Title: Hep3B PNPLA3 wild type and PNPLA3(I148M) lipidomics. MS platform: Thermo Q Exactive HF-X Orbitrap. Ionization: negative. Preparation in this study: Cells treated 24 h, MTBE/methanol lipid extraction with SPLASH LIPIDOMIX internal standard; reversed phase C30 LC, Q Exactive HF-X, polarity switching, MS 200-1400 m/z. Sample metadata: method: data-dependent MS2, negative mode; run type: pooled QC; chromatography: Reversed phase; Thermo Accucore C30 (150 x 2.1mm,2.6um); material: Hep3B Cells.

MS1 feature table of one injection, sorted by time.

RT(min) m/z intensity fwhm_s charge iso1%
22.19 584.533 2.0e4 10 - -
22.19 763.754 1.5e4 3 - -
22.19 814.601 3.0e4 10 - -
22.19 860.590 1.6e4 6 - -
22.20 762.602 1.9e4 10 - -
22.20 309.079 1.4e4 13 - -
22.21 813.597 6.4e4 10 - -
22.21 797.602 5.1e4 10 - -
22.21 228.905 4.0e4 16 - -
22.21 209.004 1.9e4 2 - -
22.21 1165.987 3.0e4 4 - -
22.21 214.623 2.4e4 7 - -
22.21 793.629 2.3e4 7 1 46
22.21 380.960 1.9e4 34 - -
22.21 667.624 2.3e4 9 - -
22.22 736.585 1.5e4 9 - -
22.23 290.865 1.4e4 5 - -
22.23 569.515 1.7e4 8 - -
22.24 248.972 2.1e4 13 - -
22.24 369.337 1.4e4 7 - -
22.24 759.797 2.6e4 6 - -
22.24 801.843 2.1e4 6 - -
22.24 685.588 1.5e4 11 - -
22.24 437.400 1.5e4 8 - -
22.24 484.445 1.4e4 6 - -
22.25 689.718 3.2e4 5 - -
22.25 747.760 2.6e4 6 1 75
22.25 724.728 1.8e4 4 - -
22.25 650.654 1.8e4 6 - -
22.25 602.526 1.5e4 10 - -
22.25 732.769 1.4e4 15 - -
22.25 829.875 1.4e4 15 - -
22.25 733.744 4.0e4 6 1 56
22.25 635.635 3.4e4 5 - -
22.25 498.153 3.2e4 4 - -
22.25 583.511 2.9e4 6 1 38
22.25 663.666 2.6e4 6 - -
22.25 567.537 2.0e4 5 - -
22.25 767.751 1.9e4 5 - -
22.25 875.878 1.7e4 3 1 51
22.25 845.869 1.7e4 6 - -
22.25 412.388 1.5e4 8 - -
22.26 485.000 4.5e4 5 - -
22.26 510.497 4.4e4 6 - -
22.26 468.450 3.7e4 6 - -
22.26 677.681 3.6e4 5 1 67
22.26 241.996 2.9e4 5 - -
22.26 559.440 2.8e4 5 1 54
22.26 657.586 2.8e4 7 - -
22.26 757.646 2.5e4 6 - -
22.26 773.812 2.4e4 5 - -
22.26 817.838 2.4e4 4 1 60
22.26 594.591 2.4e4 5 - -
22.26 511.473 2.4e4 4 - -
22.26 611.542 2.3e4 6 1 45
22.26 717.750 2.3e4 7 1 72
22.26 531.408 2.2e4 6 - -
22.26 587.471 2.1e4 5 1 54
22.26 571.531 1.9e4 5 - -
22.26 543.499 1.8e4 9 - -
22.26 859.885 1.7e4 5 - -
22.26 683.656 1.7e4 4 - -
22.26 686.621 1.6e4 3 - -
22.26 795.781 1.5e4 7 - -
22.26 721.708 1.4e4 3 - -
22.27 425.400 8.6e4 6 - -
22.27 551.541 6.1e4 6 1 40
22.27 579.572 5.0e4 6 - -
22.27 719.728 3.8e4 5 1 50
22.27 538.529 3.5e4 6 - -
22.27 761.775 3.2e4 5 1 62
22.27 745.781 2.5e4 6 - -
22.27 486.997 2.2e4 5 - -
22.27 302.832 1.9e4 6 - -
22.27 831.854 1.8e4 6 - -
22.27 465.431 1.8e4 7 - -
22.27 595.568 1.7e4 3 - -
22.27 707.692 1.6e4 6 - -
22.27 539.486 1.6e4 2 - -
22.27 760.800 1.5e4 3 - -
22.28 565.556 5.9e4 5 1 46
22.28 649.650 3.3e4 5 - -
22.28 703.734 3.2e4 4 1 53
22.28 524.513 3.1e4 4 - -
22.28 797.742 1.9e4 4 - -
22.28 383.353 1.9e4 4 - -
22.28 599.562 1.8e4 7 - -
22.28 751.754 1.8e4 5 - -
22.28 242.994 1.8e4 3 - -
22.28 805.580 1.7e4 3 - -
22.28 807.816 1.7e4 4 - -
22.28 763.754 1.6e4 6 - -
22.28 636.638 1.6e4 6 - -
22.28 873.901 1.5e4 6 - -
22.28 655.625 1.5e4 4 - -
22.28 609.559 5.7e4 35 - -
22.28 621.619 5.0e4 4 1 49
22.28 454.435 4.0e4 5 - -
22.28 607.603 3.6e4 5 - -
22.28 539.505 2.2e4 5 - -
22.28 803.822 2.0e4 4 1 75
22.28 819.817 1.8e4 5 - -
22.28 627.593 1.8e4 4 - -
22.28 711.688 1.5e4 3 - -
22.28 723.723 1.4e4 6 - -
22.29 593.588 4.3e4 5 - -
22.29 515.468 1.8e4 4 - -
22.29 664.669 1.6e4 5 - -
22.29 554.505 1.5e4 5 - -
22.29 935.938 1.4e4 2 - -
22.29 789.806 2.9e4 5 - -
22.29 775.791 2.5e4 4 - -
22.29 675.702 2.3e4 5 - -
22.29 823.813 2.1e4 6 - -
22.29 1041.907 2.0e4 3 1 78
22.29 735.723 2.0e4 4 - -
22.29 791.786 1.7e4 4 1 75
22.29 545.460 1.7e4 12 - -
22.29 471.387 1.6e4 17 - -
22.29 749.738 1.5e4 5 - -
22.29 597.527 1.4e4 5 - -
22.30 211.097 3.6e4 2 - -
22.30 615.502 1.8e4 8 - -
22.30 334.997 1.8e4 28 - -
22.30 493.463 1.5e4 6 - -
22.32 1065.994 2.3e4 4 - -
22.32 214.620 1.6e4 1 - -
22.32 232.986 4.2e4 77 - -
22.33 248.972 2.3e4 57 - -
22.33 695.655 1.9e4 4 - -
22.33 385.939 1.8e4 12 - -
22.33 612.565 1.5e4 7 - -
22.34 374.906 1.7e4 4 - -
22.34 798.605 1.6e4 5 - -
22.34 481.332 1.5e4 9 - -
22.34 214.622 2.5e4 6 - -
22.34 219.175 1.4e4 2 - -
22.35 584.533 2.2e4 2 - -
22.35 214.616 2.0e4 4 - -
22.36 250.964 1.7e4 11 - -
22.37 521.913 1.4e4 6 - -
22.38 681.616 1.4e4 8 - -
22.38 793.629 1.4e4 5 - -
22.38 710.650 3.5e4 24 - -
22.38 611.541 1.9e4 7 - -
22.39 571.530 1.9e4 3 - -
22.39 655.625 1.5e4 1 - -
22.39 761.605 1.4e4 4 - -
22.40 482.466 5.3e4 5 - -
22.40 241.996 3.0e4 4 - -
22.40 691.697 2.2e4 3 - -
22.40 804.576 2.1e4 4 - -
22.40 587.471 2.0e4 4 - -
22.40 1007.898 1.7e4 4 - -
22.40 554.505 1.6e4 5 - -
22.40 819.816 1.5e4 6 - -
22.40 790.810 1.4e4 6 - -
22.40 569.496 1.9e4 2 - -
22.40 599.562 1.9e4 5 - -
22.40 815.859 1.7e4 6 - -
22.40 283.264 1.6e4 6 - -
22.40 543.499 1.4e4 6 - -
22.41 440.419 3.0e4 6 - -
22.41 728.603 1.8e4 8 - -
22.41 751.754 1.7e4 4 - -
22.41 608.607 1.5e4 4 - -
22.41 758.649 1.4e4 5 - -
22.41 649.650 3.6e4 3 - -
22.41 524.513 2.6e4 6 - -
22.41 639.573 1.7e4 6 - -
22.41 1015.890 1.6e4 4 - -
22.41 667.605 1.6e4 2 - -
22.41 584.514 1.6e4 3 - -
22.41 795.782 1.6e4 4 - -
22.41 791.786 1.5e4 5 - -
22.41 739.718 1.5e4 4 - -
22.41 469.426 1.5e4 7 - -
22.41 211.046 1.4e4 13 - -
22.41 723.723 1.4e4 5 - -
22.41 665.626 1.5e4 3 - -
22.43 583.511 2.9e4 5 - -
22.43 580.576 1.6e4 7 - -
22.46 211.097 3.5e4 2 - -
22.48 348.954 3.3e4 49 - -
22.49 773.641 1.6e4 2 - -
22.53 207.931 1.5e4 24 - -
22.54 583.510 2.1e4 1 - -
22.55 214.621 2.6e4 12 - -
22.57 641.480 1.5e4 15 - -
22.58 843.592 1.9e4 15 - -
22.58 583.510 1.7e4 3 - -
22.59 1007.897 1.5e4 8 - -
22.60 302.830 1.4e4 4 - -
22.60 735.582 3.5e4 16 - -
22.61 681.616 1.4e4 6 - -
22.61 859.587 3.4e4 13 - -
22.62 308.998 1.5e4 24 - -
22.62 457.388 1.8e4 3 - -
22.62 844.596 1.7e4 11 - -
22.63 815.604 1.6e4 10 - -
